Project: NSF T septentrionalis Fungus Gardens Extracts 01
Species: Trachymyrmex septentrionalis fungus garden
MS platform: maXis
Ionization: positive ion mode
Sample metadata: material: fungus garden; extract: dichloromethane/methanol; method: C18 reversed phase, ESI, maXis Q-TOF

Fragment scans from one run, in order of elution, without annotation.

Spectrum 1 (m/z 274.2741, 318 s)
{"msms": [[189.0920, 12], [202.1004, 4], [211.1136, 5], [215.1775, 4], [217.0044, 3], [217.1200, 4], [230.2482, 4], [231.0995, 3], [231.1767, 2], [256.2607, 30], [257.2669, 6], [258.0982, 2], [258.2719, 3], [259.0491, 6], [264.9974, 3], [268.8543, 3], [274.2757, 100]]}

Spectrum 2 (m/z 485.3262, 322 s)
{"msms": [[187.1487, 30], [188.1523, 19], [189.1623, 38], [203.1844, 16], [205.1640, 16], [214.1329, 15], [215.1458, 23], [217.1563, 19], [232.1524, 24], [233.1564, 22], [237.1514, 25], [244.1382, 18], [251.1667, 20], [271.1721, 17], [297.2167, 18], [319.1906, 20], [319.2333, 20], [335.2328, 15], [341.2066, 18], [367.1425, 17], [423.3286, 20], [439.3182, 19], [440.3323, 20], [441.1382, 16], [449.2602, 17], [467.3106, 29], [482.3581, 15], [485.3332, 100]]}

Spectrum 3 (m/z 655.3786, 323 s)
{"msms": [[184.0756, 7], [203.1442, 6], [204.1829, 8], [214.1343, 6], [240.0465, 6], [254.1975, 8], [272.1423, 6], [276.1956, 7], [286.1812, 6], [301.1645, 8], [304.1131, 7], [381.2817, 8], [391.2113, 9], [397.3493, 6], [424.0910, 8], [451.1214, 8], [453.3310, 7], [493.3357, 19], [507.2705, 11], [511.3368, 7], [514.7328, 6], [529.3141, 6], [551.1909, 7], [582.3062, 6], [590.3398, 7], [652.4457, 7], [653.3729, 17], [655.3820, 100]]}

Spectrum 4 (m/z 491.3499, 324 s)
{"msms": [[187.1488, 93], [189.1588, 74], [195.1203, 65], [201.1644, 69], [205.1249, 71], [213.1277, 67], [213.1648, 68], [217.1627, 71], [223.1087, 70], [225.1297, 86], [225.1588, 97], [252.1652, 65], [279.1544, 77], [285.1786, 71], [305.2119, 62], [328.2986, 62], [357.2098, 89], [359.2923, 57], [387.2832, 63], [409.3083, 68], [411.2990, 91], [427.3132, 58], [435.3025, 72], [445.3306, 68], [457.2937, 72], [476.3413, 76], [489.2792, 81], [491.3448, 100]]}

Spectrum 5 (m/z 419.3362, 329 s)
{"msms": [[175.0793, 12], [177.1635, 20], [184.0786, 11], [189.1678, 15], [191.1818, 14], [195.1372, 13], [199.1487, 16], [203.1768, 17], [205.1588, 26], [207.1759, 14], [211.1668, 15], [217.1335, 18], [217.1903, 21], [221.1536, 13], [221.1887, 14], [225.1640, 12], [235.1663, 15], [249.1803, 19], [257.1450, 16], [319.2955, 17], [329.2838, 33], [347.2969, 100], [348.2976, 14], [351.2289, 14], [355.1417, 11], [365.3038, 56], [366.3079, 12], [417.2550, 14]]}

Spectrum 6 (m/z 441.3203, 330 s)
{"msms": [[172.0757, 9], [173.1634, 7], [189.1564, 9], [194.0969, 7], [207.1134, 7], [209.0977, 13], [221.2718, 8], [227.1702, 10], [231.1354, 7], [234.0528, 8], [237.1632, 10], [239.1385, 8], [239.1728, 7], [250.1674, 11], [261.2197, 10], [268.1741, 7], [279.1690, 12], [285.1872, 7], [311.2370, 7], [313.2067, 7], [333.2679, 9], [337.2088, 8], [341.0825, 7], [359.2166, 10], [364.2196, 8], [385.1630, 7], [391.1725, 7], [441.3167, 100]]}

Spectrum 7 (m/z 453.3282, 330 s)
{"msms": [[173.1375, 85], [181.0298, 62], [184.0801, 62], [195.1163, 80], [203.1030, 62], [205.1645, 63], [209.1580, 55], [213.1607, 58], [217.1239, 56], [229.1487, 71], [233.1182, 59], [249.1618, 60], [253.1956, 66], [259.1680, 100], [264.1485, 53], [283.1662, 91], [284.1775, 81], [291.0503, 53], [293.1844, 59], [297.1831, 61], [299.2051, 53], [315.1863, 70], [333.1422, 54], [369.1383, 56], [392.2114, 63], [392.3248, 60], [426.1103, 51], [434.3418, 86]]}

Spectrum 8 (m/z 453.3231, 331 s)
{"msms": [[182.1082, 6], [183.1236, 4], [184.0785, 4], [197.1319, 7], [201.0663, 4], [201.1650, 4], [203.1767, 5], [207.1181, 4], [223.1469, 6], [225.1611, 4], [240.1082, 5], [249.1870, 4], [258.1262, 4], [259.2020, 4], [267.1700, 4], [281.0635, 5], [281.2173, 4], [283.2413, 4], [297.2584, 4], [317.2373, 4], [335.1851, 4], [343.1324, 4], [371.2650, 4], [375.1971, 4], [391.0543, 4], [420.3154, 5], [434.3428, 5], [453.3172, 100]]}

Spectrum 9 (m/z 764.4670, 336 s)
{"msms": [[184.0738, 100], [185.0845, 8], [207.1221, 8], [227.1709, 9], [291.1240, 9], [297.1320, 10], [375.0560, 9], [379.0209, 9], [395.2085, 8], [401.1910, 10], [404.2413, 11], [420.2356, 8], [427.3355, 11], [432.1626, 10], [496.4874, 13], [499.1587, 10], [499.7225, 12], [519.1668, 12], [522.1383, 10], [577.3599, 8], [595.3343, 9], [601.3312, 11], [641.3954, 10], [669.2028, 9], [701.3729, 8], [704.4442, 9], [732.4138, 15], [764.4594, 18]]}

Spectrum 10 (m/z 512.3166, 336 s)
{"msms": [[193.0953, 2], [205.1613, 2], [209.0780, 3], [211.1445, 2], [218.1326, 2], [223.0621, 2], [227.1086, 2], [251.0754, 2], [263.1290, 2], [275.1964, 2], [284.1395, 2], [299.1520, 2], [325.2141, 2], [329.2470, 2], [343.1361, 2], [350.2496, 2], [354.1282, 2], [380.3424, 2], [411.9550, 2], [458.0897, 3], [486.2869, 2], [496.3266, 2], [502.3555, 2], [509.3353, 3], [509.3857, 9], [510.3004, 4], [510.3525, 7], [512.3136, 100]]}

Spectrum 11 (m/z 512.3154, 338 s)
{"msms": [[198.0626, 3], [199.1178, 4], [213.1670, 4], [280.1375, 4], [283.1004, 4], [313.1786, 3], [315.1675, 3], [316.1519, 3], [318.1751, 4], [323.2142, 4], [333.2044, 3], [345.2714, 4], [347.1877, 3], [372.2580, 4], [381.3499, 5], [407.2458, 3], [411.3301, 4], [419.2715, 3], [455.3156, 4], [470.2582, 4], [475.3422, 3], [493.2946, 5], [494.2868, 4], [494.3376, 3], [509.3063, 5], [509.3804, 8], [510.3816, 6], [512.3130, 100]]}

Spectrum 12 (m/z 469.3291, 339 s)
{"msms": [[173.1308, 38], [187.1485, 60], [197.1470, 41], [201.1649, 27], [203.1792, 67], [205.1262, 50], [215.1841, 28], [217.1936, 33], [219.1381, 100], [225.1627, 33], [227.1467, 57], [230.1715, 30], [233.1498, 52], [238.1532, 32], [246.1552, 28], [259.1669, 42], [271.1332, 40], [277.0063, 30], [279.1581, 33], [313.2516, 31], [325.2127, 57], [331.2260, 28], [357.2039, 53], [371.2181, 30], [393.2765, 29], [407.2989, 36], [433.3067, 35], [466.3244, 28]]}

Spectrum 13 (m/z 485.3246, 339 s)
{"msms": [[175.1441, 48], [185.1317, 43], [187.1486, 88], [201.0913, 44], [205.1582, 49], [215.1437, 74], [215.1739, 55], [223.1334, 44], [227.1850, 39], [241.1657, 52], [253.1211, 45], [267.2045, 46], [281.1866, 46], [303.2199, 46], [315.1992, 39], [341.1351, 39], [395.3304, 48], [401.2752, 47], [403.3004, 75], [407.2532, 55], [419.2885, 39], [421.3104, 44], [422.3156, 80], [441.3372, 100], [451.3206, 54], [467.3061, 82], [483.3168, 93], [485.3223, 90]]}

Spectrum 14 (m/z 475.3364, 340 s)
{"msms": [[175.1464, 36], [191.1769, 36], [193.1179, 34], [199.1123, 64], [205.0904, 34], [211.1418, 35], [217.1225, 39], [217.1616, 64], [218.1179, 38], [225.1656, 50], [228.1821, 32], [229.1646, 41], [240.2633, 34], [249.1690, 46], [251.1608, 34], [277.1989, 36], [280.1679, 35], [301.1794, 35], [315.0234, 33], [323.2233, 48], [341.2477, 40], [361.0239, 37], [379.0280, 46], [397.2704, 39], [412.3329, 39], [427.3551, 100], [472.3485, 40], [473.3290, 39]]}

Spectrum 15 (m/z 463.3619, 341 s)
{"msms": [[189.1756, 14], [199.0744, 13], [203.1524, 12], [214.1635, 14], [229.1208, 13], [231.1409, 14], [234.1537, 14], [237.1845, 20], [246.2279, 13], [252.1597, 16], [253.1611, 23], [254.1938, 14], [266.2301, 14], [267.1856, 12], [268.0964, 14], [269.2087, 13], [317.1704, 19], [349.3081, 33], [351.3266, 13], [377.2203, 13], [381.2845, 16], [401.0201, 11], [403.0751, 13], [429.2242, 14], [434.2115, 13], [436.9977, 12], [448.3196, 100], [461.2715, 16]]}

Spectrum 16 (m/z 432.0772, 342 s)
{"msms": [[201.1818, 16], [204.0763, 17], [209.1817, 18], [217.1220, 17], [221.1569, 21], [229.0949, 17], [235.0984, 18], [241.1240, 17], [255.1822, 19], [280.1811, 23], [305.1407, 23], [309.1516, 18], [324.9942, 17], [334.3219, 19], [336.1357, 23], [343.0164, 16], [343.1926, 16], [361.0226, 100], [361.3217, 17], [362.0427, 18], [364.0249, 17], [365.7447, 18], [369.2770, 17], [379.0358, 74], [379.6520, 17], [380.0380, 28], [384.0304, 19], [429.2266, 19]]}

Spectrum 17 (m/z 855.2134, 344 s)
{"msms": [[169.1024, 27], [177.1296, 20], [184.0720, 34], [204.1873, 27], [279.2314, 22], [317.0685, 100], [319.1732, 22], [331.1291, 36], [332.1308, 20], [363.2068, 20], [381.1877, 28], [387.1931, 59], [388.1956, 23], [389.1891, 27], [409.1754, 95], [422.1702, 20], [467.1678, 21], [468.3584, 24], [471.2352, 27], [497.3675, 21], [512.5106, 28], [528.2966, 21], [540.1590, 24], [769.4210, 25], [790.4344, 21], [797.4323, 21], [809.0090, 27], [853.4529, 21]]}

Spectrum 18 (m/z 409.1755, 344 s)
{"msms": [[175.1058, 6], [183.0271, 8], [184.0740, 7], [187.1455, 5], [191.9837, 9], [193.0982, 7], [219.1379, 8], [221.0774, 5], [225.1570, 6], [247.1652, 5], [269.1721, 8], [275.0945, 6], [283.1816, 8], [287.0912, 6], [287.1584, 5], [288.1932, 5], [292.1137, 11], [301.2601, 7], [302.9433, 7], [313.0798, 5], [320.2151, 5], [335.1412, 5], [346.1722, 5], [347.3040, 7], [359.2541, 5], [360.1779, 7], [407.1766, 7], [409.1762, 100]]}

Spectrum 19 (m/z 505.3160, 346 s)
{"msms": [[195.1382, 20], [195.1701, 25], [201.1338, 35], [201.1604, 33], [211.1475, 31], [213.1559, 22], [216.1147, 24], [233.1826, 20], [245.1856, 29], [251.1457, 26], [265.1019, 20], [267.2117, 20], [269.1526, 23], [271.2029, 31], [281.1045, 23], [281.1574, 25], [305.2503, 55], [319.2932, 19], [332.1307, 24], [343.1902, 21], [395.4855, 20], [409.3123, 23], [413.3016, 23], [445.2551, 32], [467.3098, 33], [487.3041, 76], [503.3033, 27], [505.3138, 100]]}

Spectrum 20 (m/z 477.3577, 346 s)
{"msms": [[183.1149, 53], [188.1586, 38], [190.0947, 39], [197.1309, 86], [199.1103, 49], [217.1937, 69], [222.1378, 37], [239.1802, 100], [245.1146, 41], [253.1176, 43], [256.1774, 76], [257.1867, 61], [267.1728, 64], [284.1723, 38], [309.2168, 44], [311.2363, 54], [327.1971, 62], [339.2334, 51], [369.2788, 50], [379.0284, 44], [393.3068, 69], [395.3382, 65], [413.1768, 41], [422.3050, 56], [424.3508, 41], [429.3405, 44], [439.3298, 67], [442.3391, 66]]}

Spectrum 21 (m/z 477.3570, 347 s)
{"msms": [[183.1222, 62], [191.0314, 53], [191.0705, 59], [191.1117, 52], [195.1200, 73], [204.1001, 51], [211.1476, 51], [214.1618, 85], [215.1829, 73], [219.1098, 52], [229.1889, 56], [231.1754, 95], [239.1771, 81], [247.1043, 51], [249.1618, 50], [277.1906, 60], [283.2024, 60], [285.1830, 58], [287.2068, 51], [297.1845, 100], [366.2824, 50], [374.2027, 52], [383.2939, 50], [441.3365, 67], [443.3085, 68], [446.3022, 53], [475.2970, 81], [477.3633, 57]]}

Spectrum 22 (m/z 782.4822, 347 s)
{"msms": [[184.0723, 100], [185.0759, 8], [209.1903, 6], [304.1886, 7], [335.1440, 6], [339.2313, 6], [357.7009, 7], [397.3033, 6], [399.1335, 7], [403.2085, 17], [403.2378, 6], [438.1794, 9], [445.1747, 7], [453.2906, 6], [453.6992, 6], [493.2715, 6], [503.6761, 9], [544.2890, 7], [591.3935, 7], [633.4362, 6], [669.6733, 8], [676.3577, 6], [684.3678, 6], [750.4581, 21], [751.4630, 7], [761.4203, 7], [780.4349, 7], [780.4961, 11]]}

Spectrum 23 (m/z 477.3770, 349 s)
{"msms": [[183.1165, 27], [183.1710, 23], [184.0794, 22], [197.1313, 44], [197.1854, 31], [214.1317, 22], [227.1988, 22], [240.1838, 20], [253.1802, 23], [255.1473, 19], [257.1827, 32], [259.1339, 33], [268.2193, 23], [281.1732, 25], [285.1825, 24], [293.1205, 21], [298.2115, 24], [343.1939, 23], [353.2486, 26], [359.3338, 33], [377.3388, 100], [405.3081, 26], [406.3194, 25], [426.7166, 23], [438.2996, 21], [448.3186, 39], [472.2296, 21], [475.3737, 23]]}

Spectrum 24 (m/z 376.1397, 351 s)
{"msms": [[173.0937, 10], [180.0625, 10], [194.0757, 12], [195.0909, 19], [211.1472, 9], [215.1985, 13], [219.0680, 16], [233.0801, 20], [235.0789, 9], [246.0717, 13], [259.0762, 16], [265.1055, 12], [269.1839, 9], [274.1044, 12], [276.1168, 11], [277.0690, 11], [291.1914, 9], [302.0945, 18], [314.2348, 9], [316.1154, 21], [316.1771, 12], [326.0981, 13], [327.1067, 10], [344.1100, 100], [353.1708, 11], [356.3544, 11], [360.2605, 10], [376.1447, 10]]}

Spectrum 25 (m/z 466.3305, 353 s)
{"msms": [[217.1228, 5], [236.0953, 4], [237.1920, 3], [239.1119, 3], [249.1799, 5], [255.1225, 3], [259.1711, 4], [265.2693, 4], [266.1094, 3], [269.1480, 4], [275.1186, 3], [279.1765, 4], [286.2245, 3], [327.2245, 6], [337.1702, 4], [341.2177, 3], [347.1550, 5], [359.2111, 4], [376.2205, 3], [379.1835, 3], [400.1266, 4], [407.2552, 3], [424.9355, 3], [428.3545, 4], [433.4570, 5], [434.3470, 6], [452.2999, 4], [466.3341, 100]]}

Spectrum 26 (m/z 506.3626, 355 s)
{"msms": [[175.1072, 4], [185.1001, 4], [187.1462, 5], [189.1609, 4], [197.1416, 4], [198.0591, 4], [211.1206, 5], [227.1441, 4], [231.0762, 4], [231.1027, 3], [241.1536, 4], [245.1987, 4], [249.1487, 6], [255.1141, 4], [255.1478, 3], [257.1476, 4], [261.1704, 4], [285.1805, 7], [291.2214, 4], [327.2123, 3], [335.2020, 4], [349.1880, 4], [368.2187, 5], [423.3262, 6], [441.3301, 4], [466.0342, 4], [485.3296, 5], [506.3634, 100]]}

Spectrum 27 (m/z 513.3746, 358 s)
{"msms": [[173.1554, 6], [181.1082, 6], [199.0729, 6], [199.1129, 6], [205.1200, 6], [221.1534, 6], [233.0777, 5], [241.1224, 5], [245.1519, 5], [273.2201, 6], [285.1873, 5], [288.1443, 5], [290.2599, 5], [292.1176, 5], [339.2190, 6], [374.6519, 6], [377.3315, 5], [390.2104, 5], [408.2128, 5], [426.2967, 6], [439.3618, 5], [478.2500, 5], [494.2270, 5], [495.2657, 5], [497.3212, 8], [511.2494, 7], [511.3250, 5], [513.3756, 100]]}

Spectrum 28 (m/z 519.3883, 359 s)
{"msms": [[175.1109, 15], [183.1171, 16], [184.0754, 80], [185.1317, 28], [189.1319, 22], [190.1287, 12], [191.1800, 29], [197.1327, 14], [199.1467, 31], [203.1456, 19], [203.1843, 15], [207.1421, 12], [211.1480, 26], [211.2078, 28], [221.1523, 20], [225.1621, 13], [233.1881, 16], [235.1671, 13], [259.2450, 29], [271.2467, 15], [285.2556, 23], [351.3015, 60], [369.3155, 50], [387.3239, 100], [388.3289, 14], [405.3352, 32], [406.3355, 24], [517.3406, 12]]}

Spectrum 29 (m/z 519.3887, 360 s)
{"msms": [[173.1324, 15], [175.1158, 15], [184.0724, 77], [185.1288, 21], [189.1282, 45], [190.1293, 25], [197.1935, 21], [199.1477, 25], [201.1601, 20], [203.1370, 23], [207.1367, 31], [211.1485, 22], [219.2098, 18], [223.1489, 15], [229.1604, 16], [230.1620, 15], [269.2253, 22], [275.1974, 14], [285.2606, 24], [351.3008, 31], [369.3128, 60], [370.3257, 15], [387.3291, 100], [388.3345, 53], [405.3387, 29], [406.3405, 22], [517.3143, 16], [517.3510, 38]]}

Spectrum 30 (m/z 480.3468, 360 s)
{"msms": [[181.1216, 2], [183.1206, 2], [193.1012, 2], [197.1145, 1], [205.0584, 2], [205.1361, 2], [211.0643, 2], [212.1118, 2], [214.1095, 2], [218.2080, 1], [224.1123, 2], [225.0783, 2], [233.1524, 3], [235.1328, 2], [241.2021, 2], [247.0857, 2], [253.1910, 3], [271.1851, 2], [295.0078, 2], [336.1310, 2], [350.2191, 2], [393.1759, 2], [425.2989, 3], [447.2978, 2], [448.3182, 13], [449.3251, 5], [478.3466, 2], [480.3471, 100]]}

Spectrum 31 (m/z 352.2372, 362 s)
{"msms": [[184.0732, 100], [185.0737, 12], [203.1457, 7], [205.1210, 9], [213.1662, 6], [214.1429, 16], [215.1382, 7], [217.1499, 4], [232.1603, 7], [233.0461, 7], [239.0289, 9], [243.1872, 6], [247.1677, 8], [295.0755, 5], [299.1600, 5], [319.1003, 3], [319.2237, 7], [329.2017, 5], [336.2822, 8], [350.1956, 8], [350.2260, 10]]}

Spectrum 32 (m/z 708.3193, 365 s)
{"msms": [[184.0740, 53], [187.1096, 12], [201.0183, 14], [255.1469, 17], [284.2037, 12], [338.1034, 14], [339.2432, 12], [349.1929, 13], [354.1797, 11], [369.1992, 11], [381.1299, 24], [393.1952, 12], [408.2181, 16], [468.2385, 18], [518.7399, 12], [528.2652, 13], [588.2789, 23], [589.2927, 11], [635.3045, 12], [640.3948, 14], [648.2986, 90], [649.2947, 30], [650.3096, 19], [675.3217, 12], [682.3415, 12], [705.5252, 15], [706.3939, 13], [708.3242, 100]]}

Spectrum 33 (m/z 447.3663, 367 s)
{"msms": [[184.0801, 23], [187.1505, 14], [197.1897, 15], [199.1304, 15], [205.1543, 29], [211.1086, 17], [212.0571, 15], [218.1959, 17], [221.1576, 43], [221.1908, 16], [235.1497, 15], [237.1633, 16], [240.1718, 17], [241.1926, 21], [249.1852, 21], [253.1733, 15], [255.1754, 17], [271.1839, 15], [277.1994, 23], [280.2185, 18], [283.2186, 15], [303.1001, 14], [349.2062, 14], [365.2821, 15], [375.3273, 100], [376.3323, 27], [393.3314, 31], [394.3442, 17]]}

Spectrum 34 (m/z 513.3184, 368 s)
{"msms": [[177.0368, 22], [185.0728, 20], [185.0960, 15], [195.0781, 16], [214.1622, 16], [216.0506, 19], [216.1352, 16], [221.1348, 16], [225.1247, 16], [245.1560, 16], [254.2790, 19], [273.1540, 26], [274.1774, 15], [282.9775, 16], [290.1502, 20], [291.2260, 16], [318.1384, 15], [344.3050, 18], [391.1908, 15], [433.2769, 26], [451.2846, 27], [483.3102, 17], [495.3708, 22], [510.3535, 21], [511.2937, 23], [511.3450, 62], [511.3966, 18], [513.3248, 100]]}

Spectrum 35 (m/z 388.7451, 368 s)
{"msms": [[173.1372, 6], [184.0727, 100], [191.1033, 7], [194.1220, 6], [197.1155, 6], [200.1526, 5], [203.1388, 6], [222.9546, 5], [227.1451, 5], [230.1360, 5], [233.1369, 5], [233.1841, 5], [238.1457, 6], [238.7724, 7], [239.0813, 11], [249.1096, 6], [250.1826, 5], [273.1105, 6], [299.1577, 11], [305.0893, 6], [307.1547, 5], [313.1736, 8], [331.1856, 12], [337.2845, 7], [342.2590, 5], [359.2913, 5], [371.2216, 8], [386.3150, 9]]}

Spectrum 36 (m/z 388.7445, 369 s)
{"msms": [[175.1493, 12], [184.0729, 100], [184.1125, 6], [185.0793, 11], [186.0799, 6], [188.1550, 8], [190.1490, 6], [193.1249, 8], [198.1336, 6], [199.1266, 6], [211.0688, 6], [235.1462, 6], [238.1056, 8], [238.1489, 6], [253.1373, 7], [256.1107, 6], [258.2241, 7], [259.0775, 6], [278.1299, 6], [281.1519, 11], [299.1593, 12], [301.0980, 7], [315.1542, 11], [324.2853, 8], [331.1914, 6], [343.1847, 7], [376.2248, 6], [386.3541, 6]]}

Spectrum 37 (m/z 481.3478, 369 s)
{"msms": [[173.1276, 4], [184.0770, 9], [201.1633, 7], [209.1577, 4], [221.1551, 6], [226.9974, 4], [233.1564, 5], [239.1777, 7], [241.1919, 4], [247.1326, 4], [254.0418, 4], [255.2879, 5], [260.1538, 5], [265.1075, 5], [271.2086, 4], [275.1876, 5], [283.2122, 4], [314.1585, 6], [321.2085, 6], [323.1319, 4], [334.9129, 4], [357.1258, 6], [362.2408, 4], [365.2925, 4], [395.2624, 5], [439.3327, 14], [478.2936, 5], [481.3473, 100]]}

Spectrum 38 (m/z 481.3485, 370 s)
{"msms": [[173.1056, 8], [179.0770, 8], [181.0258, 8], [184.0711, 17], [184.0948, 7], [221.1128, 8], [229.0990, 11], [233.1317, 9], [238.1224, 9], [239.1791, 11], [248.1563, 8], [254.1255, 7], [260.1349, 8], [265.0757, 10], [328.2359, 8], [330.2413, 9], [337.2824, 8], [379.3031, 8], [385.2538, 8], [387.2008, 8], [409.2339, 10], [418.1600, 8], [435.2194, 9], [452.3192, 9], [463.2751, 9], [463.3102, 10], [479.3143, 20], [481.3517, 100]]}

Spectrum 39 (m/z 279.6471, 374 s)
{"msms": [[181.0241, 22], [182.0289, 10], [184.0424, 9], [184.0747, 65], [185.0715, 8], [192.9534, 9], [200.0989, 16], [200.1458, 13], [207.1386, 8], [224.1091, 12], [228.9812, 7], [232.0482, 7], [240.1002, 100], [241.0957, 10], [242.1055, 9], [243.1305, 13], [252.1319, 12], [252.1878, 11], [252.9659, 10], [259.1286, 8], [265.1067, 5], [273.0380, 10], [277.1729, 9]]}

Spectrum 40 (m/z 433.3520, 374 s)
{"msms": [[173.1359, 30], [183.1719, 34], [184.0699, 18], [189.1606, 28], [191.1835, 17], [207.1741, 18], [211.1666, 19], [217.2053, 19], [231.1591, 25], [246.1069, 18], [248.0896, 18], [248.2189, 18], [253.2035, 25], [254.2165, 20], [263.1991, 30], [295.1690, 27], [304.1371, 17], [311.2432, 24], [325.2563, 18], [329.2843, 47], [331.1749, 22], [336.1786, 23], [347.2898, 100], [348.3049, 36], [365.3045, 46], [379.2127, 19], [397.2281, 24], [431.3043, 32]]}

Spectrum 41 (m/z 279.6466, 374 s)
{"msms": [[166.0613, 11], [181.0296, 14], [184.0712, 37], [196.0837, 10], [204.0460, 13], [211.9700, 8], [212.1355, 13], [223.0968, 8], [224.1043, 8], [228.9783, 17], [231.1926, 11], [235.0738, 10], [240.1007, 100], [241.1036, 19], [243.0920, 9], [243.1243, 8], [245.1944, 13], [245.2220, 8], [246.1468, 16], [246.9886, 18], [252.2679, 8], [257.1086, 9], [260.2365, 10], [261.1136, 11], [262.1557, 11], [264.1692, 10], [273.0022, 14], [275.1121, 10]]}

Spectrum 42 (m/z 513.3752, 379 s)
{"msms": [[170.0982, 4], [184.0724, 4], [219.0538, 5], [221.1159, 5], [232.0617, 5], [233.1538, 5], [236.0796, 5], [240.0490, 5], [250.1067, 5], [264.1006, 5], [285.1776, 8], [286.1783, 4], [297.1508, 5], [307.1987, 5], [313.1734, 5], [330.2569, 5], [398.3242, 5], [406.7288, 7], [455.1957, 6], [466.4570, 6], [467.3516, 5], [473.1989, 9], [478.3658, 4], [487.3115, 6], [510.3528, 5], [511.2927, 8], [511.3397, 7], [513.3743, 100]]}

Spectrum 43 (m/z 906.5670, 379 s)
{"msms": [[184.0730, 100], [185.0738, 7], [201.1814, 5], [313.0144, 5], [313.2505, 5], [320.1421, 5], [324.3303, 6], [397.2838, 7], [401.1759, 6], [406.6535, 5], [442.3034, 5], [444.7562, 5], [467.2504, 5], [473.1927, 6], [476.2717, 5], [495.3077, 6], [534.3063, 5], [541.1647, 6], [595.2959, 5], [626.6499, 5], [726.4488, 5], [736.4283, 9], [792.3082, 6], [808.3328, 5], [845.1098, 5], [903.5002, 5], [904.6198, 5], [906.5682, 42]]}

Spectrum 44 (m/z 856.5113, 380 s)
{"msms": [[166.0879, 4], [184.0730, 11], [235.1434, 3], [307.2272, 3], [365.2351, 6], [426.1015, 3], [447.3342, 4], [481.0881, 4], [483.2455, 83], [484.2545, 18], [485.2623, 4], [497.3770, 3], [520.3353, 6], [521.2222, 4], [542.3190, 100], [543.3226, 31], [544.3260, 4], [545.3349, 4], [607.1954, 4], [621.3358, 4], [638.5704, 4], [675.3973, 3], [696.8525, 4], [711.3218, 3], [787.8306, 4], [823.4455, 4], [824.3975, 3], [853.5043, 4]]}

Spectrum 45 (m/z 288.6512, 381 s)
{"msms": [[167.0933, 11], [184.0774, 8], [192.1496, 8], [194.1095, 6], [196.9346, 8], [201.1745, 6], [206.1592, 7], [207.0676, 10], [214.9465, 10], [216.1559, 12], [228.1508, 6], [237.1161, 6], [239.9990, 9], [240.0999, 14], [242.0496, 7], [242.1216, 10], [242.2491, 6], [245.0272, 7], [249.1843, 100], [251.1688, 15], [253.1027, 9], [256.0032, 18], [258.0201, 10], [259.2052, 7], [267.0511, 7], [269.1743, 6], [273.0099, 7], [282.0164, 6]]}

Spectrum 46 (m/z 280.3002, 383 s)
{"msms": [[173.1265, 10], [179.1070, 10], [208.0712, 10], [224.1250, 9], [240.0251, 6], [254.9928, 7], [280.3003, 100]]}

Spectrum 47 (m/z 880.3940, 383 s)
{"msms": [[184.0707, 20], [221.1342, 6], [313.2669, 5], [391.2606, 6], [413.2845, 5], [439.2609, 6], [448.2580, 5], [449.1399, 6], [471.3605, 6], [497.2458, 5], [522.1725, 6], [525.3412, 5], [556.2000, 5], [560.7715, 6], [581.6581, 6], [584.3199, 5], [592.3130, 5], [598.7322, 5], [647.3506, 6], [677.1830, 7], [760.3439, 5], [761.3353, 6], [820.3795, 17], [821.3787, 17], [822.3815, 8], [877.4702, 8], [878.5656, 6], [880.3922, 100]]}

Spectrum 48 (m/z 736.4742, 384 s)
{"msms": [[179.0742, 5], [184.0749, 100], [185.0776, 7], [210.1536, 5], [222.1161, 4], [226.0882, 4], [255.1347, 4], [270.2757, 4], [271.2075, 5], [273.2256, 5], [337.2690, 6], [351.2431, 5], [365.2313, 7], [393.2448, 5], [408.2792, 4], [457.2078, 6], [511.2216, 4], [555.3676, 7], [579.1364, 4], [618.3420, 5], [641.4248, 5], [642.4108, 5], [651.2703, 4], [662.3823, 4], [686.4428, 10], [704.4470, 12], [716.3427, 4], [734.4753, 5]]}

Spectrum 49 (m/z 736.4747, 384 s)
{"msms": [[184.0741, 100], [185.0752, 6], [287.1253, 4], [304.1544, 5], [305.2058, 4], [307.1909, 4], [321.1754, 5], [330.9932, 4], [337.2712, 4], [356.1924, 4], [365.2295, 5], [366.2312, 4], [378.2883, 4], [410.2395, 4], [436.2962, 4], [448.0814, 4], [484.2271, 4], [534.3679, 4], [554.4291, 4], [672.4074, 5], [681.8440, 4], [686.4355, 11], [687.4555, 7], [689.4498, 5], [692.1415, 4], [716.4414, 4], [718.4538, 4], [734.3323, 6]]}

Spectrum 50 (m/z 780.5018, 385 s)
{"msms": [[184.0732, 100], [196.1436, 8], [213.1832, 8], [222.0971, 8], [306.0297, 8], [348.2206, 8], [350.2446, 9], [360.1754, 7], [372.2564, 8], [376.6983, 8], [381.2201, 14], [407.2803, 8], [423.3065, 7], [426.2569, 13], [437.3000, 7], [454.1837, 8], [455.3581, 7], [483.1895, 8], [493.2643, 8], [521.2889, 8], [547.4348, 9], [610.2794, 8], [686.4069, 9], [698.4369, 20], [699.4412, 16], [728.2888, 9], [743.4179, 7], [760.3970, 9]]}

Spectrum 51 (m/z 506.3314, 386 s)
{"msms": [[183.0989, 17], [184.0737, 46], [185.0940, 13], [187.1061, 23], [190.0905, 17], [213.1632, 14], [221.1206, 23], [231.1322, 22], [233.2129, 17], [239.1519, 14], [241.1295, 14], [272.1497, 13], [296.2575, 25], [298.2681, 16], [316.2023, 13], [316.2286, 15], [326.2659, 100], [327.1956, 15], [327.2667, 45], [344.2793, 20], [373.1021, 16], [377.2866, 19], [427.3187, 16], [473.3238, 15], [477.2484, 17], [487.3618, 14], [490.3213, 26], [504.3139, 28]]}
